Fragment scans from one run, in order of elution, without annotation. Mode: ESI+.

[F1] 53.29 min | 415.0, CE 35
301.1;4% 321.1;2% 326.9;100% 344.9;11% 355.2;2% 370.9;2%
374.1;3% 396.3;6% 397.2;12% 398.2;1% 399.1;5%

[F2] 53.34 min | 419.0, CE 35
304.2;7% 324.2;20% 325.1;17% 327.9;6% 329.0;15% 330.0;27%
331.0;11% 346.9;10% 359.0;11% 359.9;7% 376.2;15% 377.4;8%
383.1;7% 399.2;8% 400.4;38% 401.1;100% 402.2;8% 403.0;25%

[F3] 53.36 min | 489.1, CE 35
375.1;3% 393.2;2% 395.2;3% 401.1;100% 403.0;2% 417.5;3%
418.6;3% 429.2;6% 430.0;6% 442.9;2% 444.3;4% 445.2;5%
451.0;3% 453.1;3% 469.1;5% 470.4;14% 471.2;26% 479.4;2%

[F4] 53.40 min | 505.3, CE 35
281.2;57% 282.3;43% 283.1;88% 391.0;21% 411.1;16% 415.4;15%
417.1;49% 429.3;15% 445.5;17% 447.6;24% 462.1;12% 463.8;22%
469.0;14% 485.3;22% 486.4;30% 487.2;100% 488.2;18% 489.2;18%

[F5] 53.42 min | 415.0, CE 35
301.1;2% 321.1;1% 325.1;1% 325.9;1% 327.0;100% 344.2;4%
344.9;12% 352.2;2% 355.2;2% 368.9;2% 371.2;1% 373.8;3%
395.2;2% 396.3;6% 397.1;12% 398.4;1% 399.2;5%

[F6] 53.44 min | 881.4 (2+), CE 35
551.4;68% 595.1;64% 604.1;36% 660.5;100% 734.2;86% 765.5;85%
766.4;21% 767.1;30% 809.6;51% 846.5;23% 862.9;22% 863.7;93%
864.6;32% 977.8;30% 997.5;27% 1078.7;78% 1189.2;21% 1206.5;26%

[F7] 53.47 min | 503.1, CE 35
221.1;8% 265.1;6% 281.0;100% 298.7;12% 341.1;11% 389.1;3%
408.9;7% 415.1;29% 443.1;5% 444.1;5% 459.2;4% 461.3;3%
462.0;6% 466.5;2% 483.0;5% 484.2;13% 485.1;24% 502.8;4%

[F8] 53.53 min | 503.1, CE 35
221.2;9% 265.1;3% 281.1;100% 298.4;7% 341.1;11% 389.2;6%
408.8;2% 415.1;32% 440.1;2% 442.7;3% 445.1;3% 457.2;2%
458.5;2% 466.3;3% 483.1;4% 484.3;8% 485.0;21% 503.0;2%

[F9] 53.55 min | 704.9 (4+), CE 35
535.5;32% 584.6;30% 590.1;28% 641.4;66% 645.0;61% 646.0;34%
662.3;33% 669.0;42% 684.1;36% 685.5;36% 686.1;100% 687.0;68%
732.6;38% 768.3;55% 824.5;34% 890.5;39% 909.7;30% 960.3;31%

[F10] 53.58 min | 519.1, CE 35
281.1;43% 404.8;21% 405.5;10% 411.3;8% 425.2;14% 429.2;11%
447.1;12% 459.0;25% 460.1;19% 473.1;14% 477.9;22% 482.2;9%
483.0;14% 498.1;13% 499.2;21% 500.3;49% 501.1;100% 503.2;30%

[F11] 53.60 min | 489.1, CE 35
374.6;4% 375.3;2% 395.1;3% 401.1;100% 403.3;2% 417.7;3%
429.2;7% 430.1;6% 443.2;2% 445.1;3% 447.2;2% 447.9;2%
452.2;3% 453.2;6% 469.0;4% 470.3;12% 471.2;26% 488.7;3%

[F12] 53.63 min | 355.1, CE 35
267.1;100% 269.2;2% 284.9;17% 336.5;2% 337.1;4% 339.0;5%

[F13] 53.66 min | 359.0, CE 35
265.0;3% 268.1;6% 269.1;13% 270.1;17% 271.1;6% 286.9;4%
288.0;3% 300.2;2% 314.5;5% 322.6;3% 323.3;3% 327.0;8%
331.2;3% 340.3;13% 341.1;100% 342.2;3% 343.2;4% 358.7;8%

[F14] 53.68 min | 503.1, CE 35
221.1;6% 265.2;4% 281.0;100% 298.8;9% 341.2;11% 409.3;4%
415.1;27% 443.6;8% 447.4;3% 457.0;3% 458.4;3% 461.8;4%
466.4;3% 483.2;3% 484.5;18% 485.2;12% 485.9;3% 502.9;3%

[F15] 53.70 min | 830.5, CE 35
311.2;23% 396.0;20% 414.0;17% 441.8;24% 549.4;20% 555.4;24%
715.9;54% 751.3;19% 770.6;51% 783.9;16% 789.3;46% 792.2;17%
794.6;44% 796.4;23% 800.1;27% 810.1;21% 811.6;81% 812.5;100%

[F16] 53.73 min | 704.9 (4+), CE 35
526.7;25% 576.2;24% 591.1;36% 641.3;40% 645.2;66% 646.0;36%
677.3;41% 683.0;25% 685.1;26% 686.3;62% 687.2;100% 732.5;79%
768.3;97% 824.7;91% 841.5;26% 874.2;60% 875.2;31% 960.2;37%

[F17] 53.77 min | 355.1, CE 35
267.0;100% 269.0;2% 284.9;15% 336.4;2% 337.1;5% 339.2;5%

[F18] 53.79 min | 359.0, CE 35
176.1;3% 268.2;5% 269.1;16% 270.0;26% 271.0;8% 287.0;7%
288.1;6% 289.1;4% 299.8;4% 313.0;5% 315.0;3% 317.5;5%
327.0;12% 338.9;4% 340.5;25% 341.1;100% 342.1;7% 343.0;4%

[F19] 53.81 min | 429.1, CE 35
314.8;1% 319.0;7% 335.2;1% 341.1;100% 357.4;1% 358.0;2%
358.7;10% 369.9;2% 382.8;1% 384.1;1% 388.1;1% 393.2;1%
409.2;1% 410.2;2% 411.0;10%

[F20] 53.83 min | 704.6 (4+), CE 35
535.5;34% 590.9;52% 624.6;30% 641.6;29% 645.9;53% 659.2;29%
668.4;41% 677.1;48% 686.4;99% 687.2;100% 732.6;38% 768.1;52%
768.9;39% 824.4;53% 825.3;47% 874.8;50% 890.7;37% 960.4;41%

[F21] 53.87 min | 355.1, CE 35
267.0;100% 269.1;2% 284.5;3% 285.1;13% 336.3;2% 337.2;5%
338.6;1% 339.3;3%

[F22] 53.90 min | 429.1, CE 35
318.9;6% 335.0;1% 341.1;100% 357.9;4% 358.8;9% 385.1;1%
387.4;2% 388.3;1% 393.0;2% 409.1;2% 410.2;3% 411.0;8%
411.8;1%

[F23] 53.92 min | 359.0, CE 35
265.1;2% 268.0;4% 269.0;10% 270.0;22% 271.1;6% 286.2;2%
287.0;4% 288.0;2% 296.1;3% 299.1;2% 313.3;2% 314.3;3%
315.1;2% 318.1;2% 323.2;2% 327.1;10% 339.3;2% 341.0;100%

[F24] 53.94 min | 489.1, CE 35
353.0;4% 375.2;4% 395.0;7% 401.0;100% 429.1;5% 430.1;10%
431.8;3% 443.0;5% 444.1;2% 444.9;3% 447.1;4% 448.2;6%
451.3;3% 453.0;10% 469.3;8% 470.3;12% 471.1;29% 472.2;2%

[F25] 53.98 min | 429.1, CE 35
209.0;2% 318.8;6% 325.1;1% 335.0;2% 341.0;100% 357.8;2%
358.7;9% 369.4;1% 370.0;2% 385.2;1% 387.4;1% 393.1;1%
409.3;1% 410.5;5% 411.3;5%

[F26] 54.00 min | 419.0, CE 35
324.1;11% 325.0;11% 328.0;6% 329.0;15% 330.1;25% 331.1;14%
347.6;6% 359.3;11% 360.0;9% 375.1;5% 376.9;8% 377.9;7%
399.2;10% 400.3;35% 401.1;100% 402.0;7% 403.0;29% 419.1;5%

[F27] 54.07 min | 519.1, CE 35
281.2;48% 404.9;17% 425.1;16% 429.4;11% 455.8;14% 458.8;11%
460.0;33% 473.1;10% 475.3;11% 478.0;12% 480.8;16% 482.5;13%
483.3;18% 499.3;21% 500.7;100% 501.4;42% 502.2;12% 503.2;19%

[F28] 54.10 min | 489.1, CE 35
375.0;5% 394.9;5% 401.0;100% 417.1;3% 418.2;4% 429.2;7%
430.1;12% 444.4;4% 445.1;6% 445.9;3% 447.5;3% 448.7;2%
452.3;5% 453.3;5% 468.3;3% 469.1;3% 470.9;32% 472.0;2%

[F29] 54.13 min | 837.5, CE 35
673.2;11% 681.1;15% 701.0;13% 723.4;11% 729.4;11% 730.7;12%
741.4;14% 743.2;17% 777.6;19% 778.2;26% 779.7;18% 791.0;23%
796.9;100% 817.0;12% 818.3;34% 819.2;66% 820.1;12% 822.8;13%

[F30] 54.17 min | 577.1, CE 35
221.1;50% 281.0;47% 355.1;39% 415.2;32% 441.1;18% 462.1;17%
463.1;17% 489.0;35% 517.9;22% 531.2;14% 532.9;19% 535.2;15%
540.4;15% 556.5;18% 557.3;14% 558.3;49% 559.2;100% 560.3;14%

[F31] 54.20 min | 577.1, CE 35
221.1;20% 281.1;26% 283.1;12% 355.0;34% 414.9;12% 462.4;13%
463.2;17% 480.5;9% 481.3;10% 482.8;18% 503.1;14% 516.9;10%
517.8;21% 531.2;17% 541.0;19% 557.2;19% 558.4;57% 559.2;100%

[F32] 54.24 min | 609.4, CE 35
316.3;24% 473.2;14% 495.1;34% 496.2;9% 511.3;9% 533.3;8%
548.7;10% 550.0;35% 551.4;10% 565.2;12% 567.7;19% 573.1;32%
581.0;8% 589.1;9% 590.5;34% 591.1;100% 592.2;8% 600.5;10%

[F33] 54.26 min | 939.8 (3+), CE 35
583.3;40% 633.3;43% 641.7;49% 675.1;50% 684.4;41% 825.1;94%
881.2;41% 893.3;49% 919.6;41% 921.3;52% 922.4;56% 1075.1;40%
1168.8;57% 1169.9;41% 1200.5;100% 1236.6;92% 1237.7;39% 1452.8;43%

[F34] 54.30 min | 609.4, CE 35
432.4;7% 452.7;8% 473.2;11% 495.2;40% 513.2;8% 515.0;11%
516.0;13% 549.0;16% 550.0;33% 563.0;19% 564.9;7% 566.1;12%
572.8;13% 582.0;8% 589.1;21% 590.3;8% 591.1;100% 592.4;6%

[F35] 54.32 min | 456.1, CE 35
297.0;3% 338.9;3% 343.9;4% 361.9;8% 375.1;3% 382.1;6%
396.6;12% 397.3;8% 410.0;4% 411.9;4% 415.0;4% 420.0;7%
427.7;3% 435.7;4% 436.3;5% 438.0;100% 439.0;6% 456.2;25%

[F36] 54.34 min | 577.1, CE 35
221.2;31% 267.1;16% 281.1;20% 355.1;25% 415.1;23% 462.4;9%
463.2;13% 517.1;12% 518.0;36% 520.3;10% 533.1;11% 540.3;12%
541.2;22% 556.2;11% 557.1;20% 558.0;13% 559.0;100% 567.6;11%

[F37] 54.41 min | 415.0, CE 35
301.1;2% 321.0;1% 326.9;100% 344.8;14% 355.2;1% 355.9;2%
358.3;2% 359.3;1% 368.3;1% 371.2;3% 373.1;1% 374.0;2%
395.1;2% 396.3;8% 397.1;13% 397.9;1% 399.0;4% 415.0;1%

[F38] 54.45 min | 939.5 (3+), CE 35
490.8;22% 632.3;22% 825.2;36% 837.7;20% 843.2;26% 898.7;20%
902.4;35% 907.6;28% 917.5;52% 920.8;100% 921.5;35% 967.9;36%
1074.8;27% 1091.2;24% 1162.7;23% 1201.7;21% 1237.0;40% 1282.7;23%

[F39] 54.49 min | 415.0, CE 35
298.3;2% 301.1;3% 321.1;1% 327.0;100% 339.2;1% 344.2;2%
344.9;10% 353.2;1% 356.1;1% 358.1;5% 359.0;2% 369.2;1%
371.2;1% 395.3;2% 396.3;9% 397.2;10% 398.2;1% 399.2;5%

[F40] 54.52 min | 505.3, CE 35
281.1;45% 282.2;22% 283.1;57% 298.9;8% 343.1;13% 391.0;15%
415.2;9% 416.3;9% 417.1;21% 446.1;100% 458.9;8% 464.0;8%
468.3;9% 469.2;16% 485.1;8% 486.3;7% 487.1;86% 488.1;21%

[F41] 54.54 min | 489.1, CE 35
375.2;6% 393.3;3% 395.0;5% 401.0;100% 412.2;3% 429.2;7%
430.1;12% 432.3;4% 442.1;4% 443.0;3% 444.7;4% 445.4;3%
447.4;4% 452.3;4% 453.3;7% 467.8;3% 470.2;18% 471.1;32%

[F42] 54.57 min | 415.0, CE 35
301.0;2% 321.1;2% 327.0;100% 344.7;15% 352.2;1% 355.2;1%
358.1;12% 359.3;1% 369.0;2% 370.1;1% 371.1;3% 373.3;1%
374.1;2% 379.3;1% 386.9;2% 396.4;8% 397.1;10% 399.1;4%

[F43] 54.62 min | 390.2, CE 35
275.6;3% 295.3;3% 296.1;16% 297.0;5% 316.0;5% 327.3;4%
331.0;12% 334.2;3% 344.2;6% 346.2;4% 349.0;19% 353.5;4%
354.2;4% 361.4;3% 370.2;5% 371.3;19% 372.1;100% 373.0;10%

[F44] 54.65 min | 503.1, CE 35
221.1;12% 281.1;100% 298.5;8% 327.0;4% 341.1;15% 388.9;4%
415.1;28% 443.1;5% 444.0;9% 457.2;4% 459.2;4% 462.0;4%
466.0;3% 467.1;5% 483.2;3% 484.3;18% 485.1;28% 486.1;3%

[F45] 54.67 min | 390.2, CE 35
155.1;4% 275.8;4% 296.1;11% 305.1;3% 327.0;9% 328.3;4%
330.9;12% 333.9;11% 346.2;6% 348.1;3% 348.9;11% 353.9;7%
355.0;4% 362.0;3% 370.5;8% 372.1;100% 373.2;12% 389.8;6%

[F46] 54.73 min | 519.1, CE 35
281.1;55% 405.2;20% 422.9;8% 425.2;12% 433.1;9% 455.7;9%
459.1;24% 460.0;24% 463.4;9% 473.0;9% 475.4;9% 478.0;26%
482.8;8% 500.2;30% 501.1;100% 502.2;9% 503.1;25% 519.1;10%

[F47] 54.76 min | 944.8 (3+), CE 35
535.3;17% 682.0;23% 766.5;18% 797.6;12% 880.2;13% 882.5;15%
885.2;15% 904.5;13% 923.3;100% 924.0;52% 926.4;40% 927.6;15%
985.0;19% 1069.4;13% 1170.4;17% 1261.9;14% 1344.4;16% 1352.7;17%

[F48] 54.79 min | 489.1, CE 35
374.1;3% 375.1;5% 394.8;3% 401.1;100% 417.5;3% 418.5;3%
428.5;3% 429.3;5% 430.2;13% 442.3;3% 444.4;4% 445.1;4%
447.5;4% 452.1;3% 453.1;5% 469.1;4% 470.1;19% 471.1;33%

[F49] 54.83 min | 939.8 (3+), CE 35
585.1;90% 677.5;63% 893.6;98% 896.6;81% 901.3;78% 903.5;57%
920.8;66% 921.7;100% 952.5;58% 1007.8;76% 1010.4;56% 1033.6;64%
1052.8;57% 1082.6;55% 1168.7;85% 1237.9;77% 1281.9;98% 1452.0;61%

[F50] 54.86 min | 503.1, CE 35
221.1;10% 265.0;5% 281.1;100% 298.8;10% 341.1;12% 414.4;3%
415.1;30% 443.1;5% 444.1;9% 445.3;2% 457.1;3% 459.3;3%
461.9;2% 465.1;3% 467.3;3% 483.1;3% 484.2;8% 485.0;23%

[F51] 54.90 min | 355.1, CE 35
267.0;100% 269.1;2% 285.0;16% 336.4;3% 337.2;5% 339.2;4%

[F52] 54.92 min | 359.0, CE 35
265.1;3% 268.1;5% 269.0;9% 270.1;23% 271.2;6% 287.0;3%
288.0;3% 296.3;3% 299.2;3% 303.1;3% 314.1;4% 315.1;3%
318.0;8% 327.1;9% 339.2;4% 341.0;100% 342.0;3% 359.0;3%

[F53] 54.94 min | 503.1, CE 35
221.1;5% 265.1;4% 281.0;100% 298.8;8% 341.0;13% 389.0;3%
408.8;5% 415.1;27% 418.4;3% 443.2;5% 444.0;3% 457.0;5%
459.1;3% 462.0;4% 482.9;4% 484.2;8% 485.0;24% 486.5;3%

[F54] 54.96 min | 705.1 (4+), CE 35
526.5;30% 535.7;46% 568.5;25% 585.0;54% 591.1;32% 641.7;25%
645.5;40% 646.3;29% 669.2;54% 677.2;56% 686.5;54% 687.4;69%
732.5;58% 733.4;27% 768.4;100% 824.9;67% 874.1;28% 960.9;26%

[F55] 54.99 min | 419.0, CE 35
324.2;11% 325.0;11% 329.0;20% 330.1;26% 330.9;8% 358.4;5%
360.1;11% 372.2;10% 373.1;8% 374.2;5% 375.1;9% 378.0;6%
383.2;6% 390.5;6% 399.2;11% 400.3;49% 401.2;100% 402.9;23%

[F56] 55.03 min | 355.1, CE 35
267.0;100% 268.9;2% 285.0;16% 336.4;3% 337.2;4% 339.0;4%

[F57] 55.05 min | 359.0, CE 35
265.1;4% 268.0;6% 269.0;11% 270.0;19% 271.1;7% 288.1;4%
296.2;6% 300.1;3% 302.4;3% 314.2;4% 315.2;3% 318.1;5%
327.0;7% 339.7;6% 341.0;100% 342.2;3% 343.0;3% 358.8;5%

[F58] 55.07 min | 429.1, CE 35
209.0;1% 318.9;6% 334.1;3% 335.1;2% 341.1;100% 357.0;1%
358.3;10% 358.9;3% 369.4;2% 370.2;1% 388.1;2% 392.5;1%
410.3;6% 411.1;8%

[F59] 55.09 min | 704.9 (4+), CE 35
535.7;33% 568.9;42% 584.8;44% 591.0;42% 641.4;48% 645.9;48%
658.8;27% 661.7;24% 669.1;39% 677.0;35% 686.5;91% 687.3;78%
732.8;56% 768.1;100% 824.9;87% 874.4;61% 890.8;41% 909.7;26%

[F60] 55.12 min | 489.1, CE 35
374.4;4% 375.2;4% 392.9;3% 395.2;3% 401.1;100% 413.0;3%
415.2;3% 429.1;10% 430.3;8% 442.4;3% 443.3;3% 444.8;3%
452.6;5% 453.3;4% 468.2;3% 469.3;4% 470.3;19% 471.1;23%

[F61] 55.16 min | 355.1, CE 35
267.0;100% 269.0;2% 285.0;19% 337.0;5% 339.2;4%

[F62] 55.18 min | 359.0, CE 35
268.1;7% 269.0;13% 270.0;22% 271.0;7% 285.1;5% 286.1;3%
287.9;5% 296.2;3% 302.4;4% 312.8;3% 315.2;4% 318.1;3%
327.0;8% 340.4;21% 341.1;100% 342.0;4% 343.1;3% 359.0;5%

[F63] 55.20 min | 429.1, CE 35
209.0;1% 319.0;5% 334.3;2% 335.1;2% 341.0;100% 357.6;3%
358.6;11% 370.0;2% 385.0;1% 387.4;1% 388.1;1% 409.2;1%
410.3;4% 411.1;6%

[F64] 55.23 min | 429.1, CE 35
319.0;5% 334.1;2% 335.1;2% 341.1;100% 357.5;1% 358.1;3%
358.8;8% 369.9;1% 387.9;2% 410.0;4% 411.1;8%

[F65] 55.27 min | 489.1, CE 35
353.2;3% 395.1;6% 401.0;100% 417.3;3% 418.6;3% 429.2;4%
430.1;9% 432.3;3% 443.3;3% 444.2;2% 447.3;3% 448.1;3%
453.2;5% 461.2;3% 468.4;2% 469.2;5% 470.1;14% 471.1;27%

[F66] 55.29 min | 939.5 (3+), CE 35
585.0;57% 618.6;32% 677.4;89% 765.7;70% 798.6;33% 825.2;38%
837.4;33% 897.4;33% 921.0;100% 922.5;51% 995.7;58% 1081.6;35%
1102.0;32% 1168.9;38% 1169.7;38% 1171.6;42% 1236.6;63% 1352.7;33%

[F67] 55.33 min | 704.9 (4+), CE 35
576.0;33% 584.9;34% 590.0;37% 591.0;33% 620.0;28% 641.4;39%
645.0;53% 646.0;74% 658.3;39% 667.8;45% 677.1;51% 685.1;52%
686.1;75% 687.0;100% 732.5;80% 768.3;84% 824.8;64% 874.2;61%

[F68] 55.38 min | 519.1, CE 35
281.2;43% 404.9;30% 425.2;28% 433.0;9% 447.1;10% 455.1;9%
457.1;10% 459.6;34% 475.2;10% 478.0;31% 483.0;10% 498.7;13%
499.3;10% 500.3;42% 501.1;100% 502.0;12% 503.0;29% 518.9;21%

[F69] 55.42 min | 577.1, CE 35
221.2;21% 281.1;48% 355.1;48% 415.2;42% 441.2;20% 445.3;14%
463.2;38% 516.9;16% 517.8;17% 519.8;15% 530.9;31% 538.7;17%
540.5;13% 541.3;26% 557.1;25% 558.2;64% 559.1;100% 568.1;16%

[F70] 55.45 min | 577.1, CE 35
221.1;18% 281.2;15% 355.1;32% 415.1;23% 463.0;24% 480.9;12%
482.9;30% 489.1;16% 513.0;11% 517.9;24% 519.2;17% 531.3;17%
532.9;18% 541.1;23% 546.2;13% 558.3;63% 559.2;100% 560.4;13%

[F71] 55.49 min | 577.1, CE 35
221.1;29% 281.2;29% 355.1;39% 401.2;12% 415.1;25% 462.5;17%
463.2;39% 483.2;19% 513.3;12% 517.2;26% 518.2;22% 531.2;9%
535.8;10% 541.2;13% 557.3;8% 558.3;31% 559.2;100% 560.0;10%

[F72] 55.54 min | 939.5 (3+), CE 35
499.7;42% 551.0;38% 585.3;46% 636.3;48% 658.8;58% 786.8;47%
893.3;100% 922.5;50% 929.5;46% 1009.8;37% 1069.6;37% 1074.7;67%
1126.3;54% 1236.8;62% 1237.6;64% 1336.2;61% 1451.9;79% 1464.7;35%

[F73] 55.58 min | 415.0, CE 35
300.7;2% 309.1;1% 321.1;2% 327.0;100% 329.0;1% 344.2;4%
344.9;11% 355.1;1% 356.1;1% 358.3;1% 369.2;2% 371.1;1%
373.8;1% 386.5;1% 395.1;1% 396.3;11% 397.1;11% 399.2;4%

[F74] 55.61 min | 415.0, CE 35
300.9;3% 321.1;3% 327.0;100% 342.2;1% 344.3;2% 344.9;11%
355.2;1% 358.2;2% 369.1;1% 371.2;1% 373.8;2% 379.1;3%
386.2;3% 395.2;1% 396.2;9% 397.1;11% 398.2;1% 399.1;3%

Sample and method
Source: Homo sapiens
MS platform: Thermo LTQ XL
Treatment: exercise on treadmill
Material: sweat
Method: gel loaded with 2ug_Protein
Fraction: gel slice M
Sample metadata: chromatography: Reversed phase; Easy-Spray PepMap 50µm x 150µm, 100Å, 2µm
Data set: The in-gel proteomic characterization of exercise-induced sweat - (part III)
